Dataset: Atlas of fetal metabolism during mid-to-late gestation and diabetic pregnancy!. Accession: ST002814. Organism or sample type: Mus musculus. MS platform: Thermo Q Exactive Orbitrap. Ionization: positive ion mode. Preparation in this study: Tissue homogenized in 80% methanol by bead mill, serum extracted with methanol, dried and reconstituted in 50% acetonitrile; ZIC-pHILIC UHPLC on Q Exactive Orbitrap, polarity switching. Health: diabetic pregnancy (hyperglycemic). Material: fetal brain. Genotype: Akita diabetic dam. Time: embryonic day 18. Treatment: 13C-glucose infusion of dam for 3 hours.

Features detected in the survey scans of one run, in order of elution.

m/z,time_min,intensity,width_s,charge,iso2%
422.863,17.60,1.2e4,72,-,-
215.972,17.60,1.1e4,180,-,-
212.120,17.60,9.8e3,38,-,-
384.903,17.60,7.3e3,103,-,-
214.938,17.60,6.1e3,34,-,-
183.137,17.60,5.3e3,100,-,-
180.903,17.60,4.9e3,31,-,-
162.928,17.66,3.4e4,244,-,-
195.982,17.66,2.9e4,166,-,-
212.012,17.66,2.8e4,69,-,-
212.178,17.66,2.4e4,14,-,-
212.115,17.66,1.5e4,82,-,-
458.883,17.66,6.8e3,38,-,-
278.926,17.66,6.6e3,52,-,-
258.927,17.66,6.2e3,48,-,-
216.159,17.66,5.3e3,117,-,-
134.044,17.66,5.1e3,72,-,-
205.117,17.66,5.0e3,34,-,-
236.111,17.66,4.9e3,24,-,-
328.883,17.66,4.5e3,24,-,-
140.958,17.66,4.3e3,18,-,-
536.162,17.66,3.9e3,28,-,-
218.948,17.72,3.5e4,66,-,-
340.914,17.72,2.3e4,90,-,-
306.927,17.72,8.1e3,55,-,-
218.894,17.72,7.7e3,275,-,-
244.901,17.72,7.3e3,48,-,-
161.998,17.72,6.8e3,285,-,-
284.926,17.72,6.5e3,45,-,-
200.950,17.72,6.4e3,59,-,-
380.019,17.72,5.5e3,38,-,-
300.909,17.72,5.4e3,21,-,-
143.030,17.72,4.6e3,45,-,-
315.148,17.72,4.5e3,24,-,-
232.117,17.72,4.3e3,17,-,-
203.955,17.77,3.3e4,219,-,-
296.924,17.77,3.1e4,152,-,-
406.885,17.77,1.6e4,51,-,-
212.115,17.77,1.4e4,62,-,-
122.969,17.77,8.2e3,268,-,-
261.945,17.77,8.0e3,275,-,-
524.855,17.77,7.7e3,41,-,-
244.933,17.77,6.5e3,62,-,-
238.897,17.77,5.2e3,27,-,-
284.866,17.77,5.2e3,21,-,-
224.940,17.77,4.8e3,45,-,-
232.190,17.77,4.1e3,21,-,-
262.937,17.83,1.2e4,55,-,-
212.111,17.83,1.0e4,21,-,-
298.920,17.83,1.0e4,52,-,-
260.911,17.83,8.3e3,52,-,-
462.855,17.83,5.9e3,27,-,-
321.911,17.83,5.6e3,83,-,-
186.943,17.89,1.1e5,55,1,14
202.921,17.89,7.8e4,51,-,-
164.929,17.89,4.1e4,62,-,-
362.896,17.89,2.0e4,51,-,-
340.039,17.89,1.4e4,52,-,-
328.908,17.89,1.2e4,38,-,-
264.932,17.89,1.2e4,45,-,-
284.919,17.89,1.1e4,34,-,-
252.024,17.89,6.8e3,27,-,-
528.827,17.89,6.3e3,27,-,-
490.867,17.89,5.7e3,21,-,-
226.935,17.94,8.9e4,41,1,14
140.971,17.94,6.2e4,76,-,-
268.892,17.94,4.7e4,41,-,-
296.050,17.94,2.4e4,55,-,-
186.911,17.94,1.9e4,44,-,-
184.960,17.94,1.7e4,76,-,-
362.021,17.94,1.5e4,41,-,-
280.910,17.94,7.9e3,34,-,-
188.026,17.94,5.7e3,14,-,-
304.924,17.94,5.3e3,13,-,-
240.942,17.94,5.0e3,17,-,-
240.929,17.94,4.9e3,28,-,-
84.045,17.94,4.5e3,17,-,-
292.907,18.00,7.4e4,27,1,11
484.893,18.00,5.2e4,27,-,-
358.878,18.00,4.8e4,24,1,-
206.942,18.00,4.4e4,58,-,-
180.963,18.00,3.2e4,55,-,-
308.884,18.00,2.8e4,31,-,-
250.932,18.00,2.8e4,51,-,-
226.903,18.00,2.1e4,31,-,-
374.855,18.00,1.8e4,27,-,-
402.014,18.00,1.3e4,31,-,-
266.896,18.00,1.2e4,31,-,-
306.901,18.00,1.0e4,21,-,-
334.872,18.00,9.7e3,31,-,-
204.922,18.00,9.2e3,41,-,-
424.021,18.00,8.6e3,31,-,-
190.143,18.00,6.6e3,285,-,-
270.893,18.00,5.3e3,14,-,-
398.870,18.06,3.6e4,24,-,-
464.842,18.06,3.0e4,24,-,-
312.906,18.06,2.6e4,27,-,-
530.811,18.06,1.9e4,20,1,-
356.895,18.06,1.5e4,31,-,-
286.927,18.06,1.4e4,31,-,-
